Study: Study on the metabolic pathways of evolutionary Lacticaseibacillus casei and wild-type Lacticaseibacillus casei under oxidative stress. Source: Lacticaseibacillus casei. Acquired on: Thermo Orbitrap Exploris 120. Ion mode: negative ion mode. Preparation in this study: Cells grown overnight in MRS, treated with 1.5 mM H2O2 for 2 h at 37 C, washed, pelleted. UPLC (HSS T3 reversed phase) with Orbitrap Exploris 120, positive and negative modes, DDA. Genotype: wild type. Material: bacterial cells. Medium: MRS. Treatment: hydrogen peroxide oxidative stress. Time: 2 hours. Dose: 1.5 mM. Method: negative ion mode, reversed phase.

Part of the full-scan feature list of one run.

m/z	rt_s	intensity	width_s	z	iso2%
802.8537	35	4.6e5	1	-	-
626.8119	35	1.8e6	1	-	-
341.0271	35	9.1e5	2	-	-
492.9763	35	8.9e5	2	-	-
712.9122	35	6.3e5	2	-	-
366.8677	35	5.7e5	2	-	-
296.8825	35	5.2e5	2	-	-
471.1324	35	4.3e5	3	-	-
564.8328	35	4.2e5	1	-	-
589.1347	35	4.1e5	4	-	-
474.8629	36	3.3e6	1	-	-
131.0827	36	3.0e6	4	-	-
558.8246	36	2.9e6	1	-	-
390.9013	36	2.7e6	1	-	-
506.8109	36	2.6e6	1	-	-
542.8503	36	2.2e6	1	-	-
335.1574	36	2.1e6	2	-	-
574.7984	36	2.1e6	1	-	-
438.8232	36	1.8e6	1	-	-
458.8889	36	1.4e6	1	-	-
429.0381	36	1.3e6	1	-	-
370.8360	36	1.1e6	1	-	-
466.9942	36	9.4e5	1	-	-
534.9816	36	8.9e5	1	-	-
403.1448	36	8.5e5	3	-	-
618.9437	36	7.7e5	1	-	-
451.0203	36	6.8e5	1	-	-
356.8593	36	5.9e5	1	-	-
794.7377	36	4.3e5	1	-	-
286.8745	36	3.3e6	1	-	-
361.0507	36	2.6e6	1	-	-
377.0247	36	2.1e6	1	-	-
178.0722	36	2.0e6	2	-	-
187.9968	36	1.5e6	1	-	-
307.9979	36	1.3e6	1	-	-
445.0124	36	1.3e6	1	-	-
240.0103	36	1.3e6	1	-	-
186.9391	36	1.1e6	1	-	-
374.8854	36	1.1e6	1	-	-
474.8209	36	1.1e6	1	-	-
